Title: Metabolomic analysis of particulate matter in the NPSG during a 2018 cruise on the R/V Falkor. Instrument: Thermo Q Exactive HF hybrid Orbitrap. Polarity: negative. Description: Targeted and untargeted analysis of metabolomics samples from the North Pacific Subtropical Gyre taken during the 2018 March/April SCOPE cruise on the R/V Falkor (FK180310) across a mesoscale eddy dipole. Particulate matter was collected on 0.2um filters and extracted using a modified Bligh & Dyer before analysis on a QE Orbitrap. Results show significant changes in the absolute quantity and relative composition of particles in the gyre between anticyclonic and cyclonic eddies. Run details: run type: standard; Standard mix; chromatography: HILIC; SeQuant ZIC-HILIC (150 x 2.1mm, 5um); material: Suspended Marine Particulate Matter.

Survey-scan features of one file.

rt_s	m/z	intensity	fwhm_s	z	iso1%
718	81.045	4.3e5	10	-	-
718	163.062	4.3e5	9	-	-
718	122.035	3.6e5	9	-	-
718	123.055	3.6e5	17	-	-
718	110.035	3.2e5	6	-	-
718	107.024	3.1e5	8	-	-
718	186.078	3.1e5	9	-	-
718	146.072	2.4e5	6	-	-
718	172.062	1.7e5	9	-	-
718	137.035	1.7e5	11	-	-
718	116.024	1.2e5	5	-	-
718	100.039	8.9e4	10	-	-
719	202.073	1.7e5	18	-	-
719	255.923	1.4e5	21	-	-
721	75.008	2.2e5	34	-	-
721	214.990	1.3e5	8	-	-
722	61.017	7.5e5	14	-	-
722	171.006	7.0e5	15	-	-
722	139.000	1.3e5	8	-	-
722	788.932	1.2e5	6	-	-
722	123.901	9.9e4	11	-	-
722	233.191	8.7e4	13	-	-
723	61.009	1.7e5	11	-	-
723	105.959	1.5e5	20	-	-
724	172.976	3.4e5	16	-	-
724	158.996	1.6e5	7	-	-
724	134.960	9.4e4	13	-	-
725	68.013	7.7e5	4	-	-
725	92.024	7.4e5	4	-	-
725	148.051	6.9e5	4	-	-
725	136.051	6.8e5	6	-	-
725	65.013	6.7e5	4	-	-
725	82.029	6.3e5	4	-	-
725	122.035	5.4e5	6	-	-
725	140.965	3.7e5	354	-	-
725	175.062	3.2e5	6	-	-
726	60.869	5.9e5	12	-	-
726	60.957	3.2e5	44	-	-
727	60.974	1.7e5	7	-	-
727	207.977	1.6e5	6	-	-
727	64.000	1.4e5	5	-	-
729	193.973	1.1e5	7	-	-
730	114.019	1.6e5	9	-	-
731	60.947	2.7e5	49	-	-
731	311.898	1.7e5	42	-	-
731	302.534	5.7e5	12	2	26
733	130.040	4.0e5	7	-	-
733	184.062	1.0e5	8	-	-
733	213.088	9.6e4	5	-	-
733	119.060	8.1e4	8	-	-
734	165.019	1.2e5	21	-	-
734	110.043	1.1e5	9	-	-
734	123.019	9.1e4	8	-	-
734	152.046	8.4e4	10	-	-
735	60.974	1.3e5	5	-	-
735	107.933	1.1e5	9	-	-
736	61.027	2.9e5	16	-	-
736	96.969	2.3e5	14	-	-
736	168.990	1.8e5	13	-	-
736	208.950	1.4e5	15	-	-
736	61.005	1.3e5	10	-	-
737	184.937	1.2e5	23	-	-
737	110.024	1.1e5	9	-	-
738	89.023	1.0e5	9	-	-
738	156.942	9.6e4	18	-	-
740	122.035	5.0e5	15	-	-
740	97.040	2.2e5	7	-	-
740	198.078	2.0e5	17	-	-
740	227.279	1.8e5	14	-	-
740	134.071	1.6e5	8	-	-
740	96.008	1.4e5	11	-	-
740	146.024	1.1e5	17	-	-
740	156.056	1.0e5	8	-	-
741	60.967	4.3e5	14	-	-
741	102.027	1.1e5	13	-	-
741	233.191	9.3e4	10	-	-
741	94.963	8.5e4	8	-	-
742	116.927	1.6e5	61	-	-
742	60.978	1.3e5	13	-	-
742	210.078	1.3e5	18	-	-
742	225.089	1.1e5	13	-	-
742	213.089	9.5e4	11	-	-
743	61.008	1.8e5	20	-	-
743	311.399	1.1e5	12	-	-
744	131.035	5.5e5	5	-	-
744	157.051	3.6e5	5	-	-
744	116.024	1.5e5	19	-	-
744	185.082	1.3e5	26	-	-
744	89.013	1.3e5	7	-	-
744	207.953	1.2e5	5	-	-
745	103.003	4.9e5	74	-	-
746	60.870	6.0e5	18	-	-
746	116.933	1.5e5	140	-	-
747	60.974	1.8e5	20	-	-
748	160.051	2.1e5	22	-	-
748	190.073	1.4e5	16	-	-
749	82.029	7.0e5	8	-	-
749	61.009	1.6e5	26	-	-
749	96.008	1.6e5	6	-	-
749	273.135	9.6e4	9	-	-
